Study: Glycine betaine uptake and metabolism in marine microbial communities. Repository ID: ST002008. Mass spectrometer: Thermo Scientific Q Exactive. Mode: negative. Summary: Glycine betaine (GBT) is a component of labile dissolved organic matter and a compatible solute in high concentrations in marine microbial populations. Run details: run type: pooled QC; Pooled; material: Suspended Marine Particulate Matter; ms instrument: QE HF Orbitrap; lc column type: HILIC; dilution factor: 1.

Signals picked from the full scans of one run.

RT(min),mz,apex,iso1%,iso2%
14.03,163.0616,8.0e5,-,-
14.03,171.0667,7.9e5,-,-
14.03,121.0508,7.5e5,-,-
14.03,133.0508,7.0e5,-,-
14.03,90.0085,6.6e5,-,-
14.03,175.0616,6.2e5,-,-
14.03,107.0238,5.9e5,-,-
14.03,159.0666,5.5e5,-,-
14.03,150.0663,5.2e5,-,-
14.03,123.0552,5.0e5,-,-
14.03,186.0777,4.9e5,-,-
14.03,147.0665,4.8e5,-,-
14.03,149.0458,3.6e5,-,-
14.03,111.0551,3.5e5,-,-
14.03,138.0662,2.6e5,-,-
14.05,82.0286,7.9e5,-,-
14.05,68.0129,7.3e5,-,-
14.05,82.0398,6.4e5,-,-
14.05,81.0445,5.2e5,-,-
14.05,74.0234,4.4e5,-,-
14.05,110.0348,3.7e5,-,-
14.05,124.0504,3.7e5,-,-
14.05,125.0344,2.1e5,-,-
14.06,152.9166,8.4e5,-,-
14.06,103.9976,3.4e5,-,-
14.08,114.9351,2.1e5,-,-
14.13,85.0283,1.1e5,-,-
14.14,137.0346,1.5e5,-,-
14.17,149.0081,2.1e5,-,-
14.17,196.8847,1.6e5,-,-
14.19,116.9273,5.0e5,-,-
14.19,191.0191,4.2e5,-,-
14.21,152.0455,8.7e4,-,-
14.22,60.8696,8.2e5,-,-
14.24,158.9336,1.2e5,-,-
14.25,60.9782,2.4e5,-,-
14.25,72.9918,1.2e5,-,-
14.25,128.0342,1.1e5,-,-
14.27,176.9318,2.2e5,-,-
14.27,105.9347,2.0e5,-,-
14.27,63.9994,1.5e5,-,-
14.29,96.9685,3.0e5,-,-
14.29,89.0230,1.0e5,-,-
14.30,128.9669,1.3e5,-,-
14.32,138.0186,1.9e5,-,-
14.33,93.0333,5.9e5,-,-
14.33,186.0778,5.1e5,-,-
14.33,216.0885,1.7e5,-,-
14.33,173.0459,1.6e5,-,-
14.35,198.0778,1.9e5,-,-
14.35,166.0534,1.8e5,-,-
14.35,89.0132,1.3e5,-,-
14.37,135.9440,1.4e5,-,-
14.37,98.9655,1.4e5,-,-
14.37,141.0003,1.0e5,-,-
14.38,61.0269,3.4e5,-,-
14.38,189.0398,1.7e5,-,-
14.40,80.0106,2.0e5,-,-
14.40,95.9789,1.2e5,-,-
14.41,61.0172,7.9e5,-,-
14.43,210.0589,1.8e5,-,-
14.44,128.0341,1.0e5,-,-
14.46,123.9009,1.9e5,-,-
14.48,105.9347,1.4e5,-,-
14.49,80.9155,8.9e4,-,-
14.53,133.0508,6.0e5,-,-
14.53,123.0552,5.0e5,-,-
14.53,90.0085,4.9e5,-,-
14.53,108.0191,4.6e5,-,-
14.53,147.0665,4.4e5,-,-
14.53,61.0020,3.7e5,-,-
14.53,149.0458,3.3e5,-,-
14.53,216.0886,2.4e5,-,-
14.54,120.0555,9.4e5,-,-
14.54,148.0506,9.2e5,-,-
14.54,92.0242,9.1e5,-,-
14.54,121.0508,8.1e5,-,-
14.54,122.0348,7.9e5,-,-
14.54,105.0445,7.6e5,-,-
14.54,110.0347,3.9e5,-,-
14.56,171.0667,9.0e5,-,-
14.56,157.0510,8.9e5,-,-
14.56,134.0348,8.4e5,-,-
14.56,163.0615,8.4e5,-,-
14.56,118.0399,8.1e5,-,-
14.56,159.0666,7.2e5,-,-
14.56,186.0778,6.4e5,-,-
14.56,175.0617,6.2e5,-,-
14.56,162.0663,4.9e5,-,-
14.56,187.0617,3.9e5,-,-
14.56,165.0184,1.9e5,-,-
14.56,175.0240,1.7e5,-,-
14.56,239.1053,1.2e5,-,-
14.59,60.8695,6.7e5,-,-
14.59,114.9350,2.2e5,-,-
14.61,101.0344,9.9e4,-,-
14.64,131.0352,9.5e5,-,-
14.64,92.0241,9.3e5,-,-
14.64,122.0348,9.1e5,-,-
14.64,163.0615,9.0e5,-,-
